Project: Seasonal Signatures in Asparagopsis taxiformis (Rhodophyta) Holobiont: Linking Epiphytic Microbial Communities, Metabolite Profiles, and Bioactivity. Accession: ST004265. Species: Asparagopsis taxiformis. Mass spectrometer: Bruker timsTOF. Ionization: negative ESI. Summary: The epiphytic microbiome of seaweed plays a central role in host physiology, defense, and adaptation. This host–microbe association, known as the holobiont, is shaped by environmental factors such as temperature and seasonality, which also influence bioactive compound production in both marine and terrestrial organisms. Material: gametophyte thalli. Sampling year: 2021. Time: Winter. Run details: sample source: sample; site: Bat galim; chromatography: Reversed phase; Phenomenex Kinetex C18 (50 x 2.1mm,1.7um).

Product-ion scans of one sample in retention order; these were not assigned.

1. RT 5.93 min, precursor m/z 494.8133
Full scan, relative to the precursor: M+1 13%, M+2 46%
M/Z,Height (%)
286.8178,100
286.8268,69

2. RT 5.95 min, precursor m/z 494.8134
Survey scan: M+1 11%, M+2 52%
M/Z,Height (%)
288.8208,100
286.8116,59
126.9049,47

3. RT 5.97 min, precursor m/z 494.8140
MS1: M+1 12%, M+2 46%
M/Z,Height (%)
286.8219,100
126.9053,82

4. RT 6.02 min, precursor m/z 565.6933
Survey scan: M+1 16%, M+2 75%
M/Z,Height (%)
126.9059,100
116.9284,66

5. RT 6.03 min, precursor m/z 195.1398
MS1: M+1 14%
M/Z,Height (%)
176.8972,100
195.1383,92

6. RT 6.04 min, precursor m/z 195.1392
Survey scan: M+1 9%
M/Z,Height (%)
138.0687,100

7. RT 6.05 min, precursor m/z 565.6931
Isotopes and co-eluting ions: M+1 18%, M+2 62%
M/Z,Height (%)
126.9052,100
152.0139,66

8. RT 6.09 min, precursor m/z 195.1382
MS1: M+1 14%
M/Z,Height (%)
195.1404,100
159.8951,98

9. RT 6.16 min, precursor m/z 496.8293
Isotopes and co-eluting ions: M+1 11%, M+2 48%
M/Z,Height (%)
126.9034,100
288.8232,64
286.8215,62

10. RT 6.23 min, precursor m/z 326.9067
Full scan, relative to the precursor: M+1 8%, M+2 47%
M/Z,Height (%)
294.9046,100

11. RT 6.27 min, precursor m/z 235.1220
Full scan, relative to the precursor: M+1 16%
M/Z,Height (%)
177.0934,100

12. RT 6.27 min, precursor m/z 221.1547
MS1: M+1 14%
M/Z,Height (%)
221.1551,100

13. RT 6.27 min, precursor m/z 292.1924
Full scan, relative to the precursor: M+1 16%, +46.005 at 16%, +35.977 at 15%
M/Z,Height (%)
235.1228,100
220.1468,30
221.1568,18
236.1223,9
179.0947,7

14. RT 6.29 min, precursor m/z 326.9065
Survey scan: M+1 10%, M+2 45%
M/Z,Height (%)
172.8429,100

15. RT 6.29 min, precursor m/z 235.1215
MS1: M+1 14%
M/Z,Height (%)
177.0930,100
235.1241,58
217.1136,46
149.0976,46

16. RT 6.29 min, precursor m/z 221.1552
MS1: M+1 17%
M/Z,Height (%)
138.9084,100

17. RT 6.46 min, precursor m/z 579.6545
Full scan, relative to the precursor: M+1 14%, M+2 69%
M/Z,Height (%)
419.8200,100

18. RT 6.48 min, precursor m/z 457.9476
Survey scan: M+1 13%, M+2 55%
M/Z,Height (%)
350.8657,100
126.9034,62

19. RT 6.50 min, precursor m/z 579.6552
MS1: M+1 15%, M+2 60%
M/Z,Height (%)
126.9035,100

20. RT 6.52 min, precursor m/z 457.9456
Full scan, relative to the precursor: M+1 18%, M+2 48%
M/Z,Height (%)
126.9029,100

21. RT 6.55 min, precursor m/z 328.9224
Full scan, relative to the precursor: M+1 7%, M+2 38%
M/Z,Height (%)
268.1108,100

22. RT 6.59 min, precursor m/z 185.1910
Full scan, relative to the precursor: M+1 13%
M/Z,Height (%)
122.9683,100

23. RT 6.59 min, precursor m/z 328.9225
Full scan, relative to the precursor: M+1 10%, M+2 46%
M/Z,Height (%)
172.8435,100

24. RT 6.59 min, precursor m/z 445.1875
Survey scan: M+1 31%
M/Z,Height (%)
331.1489,100
373.9626,78

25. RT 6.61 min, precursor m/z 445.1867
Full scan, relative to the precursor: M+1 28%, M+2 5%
M/Z,Height (%)
162.9605,100

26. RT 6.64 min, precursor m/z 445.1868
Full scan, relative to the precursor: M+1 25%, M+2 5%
M/Z,Height (%)
126.9024,100
299.1951,91

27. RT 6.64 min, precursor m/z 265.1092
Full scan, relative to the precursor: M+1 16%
M/Z,Height (%)
131.0489,100

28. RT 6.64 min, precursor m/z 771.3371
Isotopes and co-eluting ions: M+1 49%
M/Z,Height (%)
265.1080,100
145.0515,38
115.0393,19
385.1686,14
283.1220,8
126.9037,7

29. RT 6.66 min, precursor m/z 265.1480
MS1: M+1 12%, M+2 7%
M/Z,Height (%)
265.1457,100

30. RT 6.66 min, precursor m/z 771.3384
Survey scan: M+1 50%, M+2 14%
M/Z,Height (%)
265.1083,100
145.0506,75
115.0397,22
385.1616,18
126.9049,14
119.0511,13

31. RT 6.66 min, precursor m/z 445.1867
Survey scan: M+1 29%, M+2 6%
M/Z,Height (%)
126.9045,100

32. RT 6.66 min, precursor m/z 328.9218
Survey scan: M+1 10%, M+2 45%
M/Z,Height (%)
118.9134,100

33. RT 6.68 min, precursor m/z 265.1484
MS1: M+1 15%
M/Z,Height (%)
265.1498,100
204.9098,62
178.8294,39

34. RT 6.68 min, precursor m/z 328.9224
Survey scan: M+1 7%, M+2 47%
M/Z,Height (%)
329.2906,100

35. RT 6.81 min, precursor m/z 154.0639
M/Z,Height (%)
139.0396,100

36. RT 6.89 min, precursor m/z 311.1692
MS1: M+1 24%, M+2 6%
M/Z,Height (%)
311.1690,100
188.9394,25

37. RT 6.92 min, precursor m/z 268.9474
M/Z,Height (%)
126.9046,100
268.9469,19

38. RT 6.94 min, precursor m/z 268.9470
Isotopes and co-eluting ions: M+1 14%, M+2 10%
M/Z,Height (%)
126.9046,100

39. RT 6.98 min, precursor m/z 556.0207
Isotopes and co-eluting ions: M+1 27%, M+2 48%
M/Z,Height (%)
126.9044,100
114.9316,54
283.0749,52

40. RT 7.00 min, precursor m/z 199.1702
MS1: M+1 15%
M/Z,Height (%)
199.1714,100

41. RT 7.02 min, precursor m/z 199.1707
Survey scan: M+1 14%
M/Z,Height (%)
199.1700,100

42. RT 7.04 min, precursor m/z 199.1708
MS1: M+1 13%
M/Z,Height (%)
199.1708,100

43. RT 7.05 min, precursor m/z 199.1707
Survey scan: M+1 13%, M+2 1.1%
M/Z,Height (%)
199.1696,100

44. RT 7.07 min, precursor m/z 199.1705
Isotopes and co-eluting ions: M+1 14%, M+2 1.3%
M/Z,Height (%)
199.1719,100

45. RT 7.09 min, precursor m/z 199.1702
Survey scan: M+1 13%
M/Z,Height (%)
199.1711,100

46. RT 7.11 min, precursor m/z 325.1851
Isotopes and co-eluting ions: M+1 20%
M/Z,Height (%)
325.1856,100

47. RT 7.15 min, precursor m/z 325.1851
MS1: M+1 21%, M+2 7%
M/Z,Height (%)
325.1848,100

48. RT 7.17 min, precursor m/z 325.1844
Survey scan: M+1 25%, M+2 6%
M/Z,Height (%)
325.1851,100
183.0128,12

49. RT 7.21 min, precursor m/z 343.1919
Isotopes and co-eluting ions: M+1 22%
M/Z,Height (%)
343.1901,100
241.9355,11

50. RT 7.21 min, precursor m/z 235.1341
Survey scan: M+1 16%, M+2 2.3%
M/Z,Height (%)
235.1326,100
128.3764,67

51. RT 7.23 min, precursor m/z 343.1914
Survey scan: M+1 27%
M/Z,Height (%)
343.1915,100
222.9126,4

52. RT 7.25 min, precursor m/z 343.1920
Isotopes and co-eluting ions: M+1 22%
M/Z,Height (%)
343.1928,100

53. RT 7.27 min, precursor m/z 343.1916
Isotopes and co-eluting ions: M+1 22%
M/Z,Height (%)
343.1908,100
261.0617,4

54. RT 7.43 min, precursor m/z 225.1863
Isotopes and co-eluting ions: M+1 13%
M/Z,Height (%)
225.1863,100

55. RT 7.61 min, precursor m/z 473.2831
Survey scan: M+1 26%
M/Z,Height (%)
473.2850,100

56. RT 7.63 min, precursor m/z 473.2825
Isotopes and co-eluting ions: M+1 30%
M/Z,Height (%)
473.2829,100
126.9055,10

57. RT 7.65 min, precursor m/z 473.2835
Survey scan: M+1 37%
M/Z,Height (%)
473.2816,100
126.9053,19

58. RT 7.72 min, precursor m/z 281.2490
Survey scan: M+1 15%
M/Z,Height (%)
281.2521,100

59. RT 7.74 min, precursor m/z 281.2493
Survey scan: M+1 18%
M/Z,Height (%)
281.2507,100

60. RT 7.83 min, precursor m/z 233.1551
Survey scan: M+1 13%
M/Z,Height (%)
233.1552,100
221.8358,7
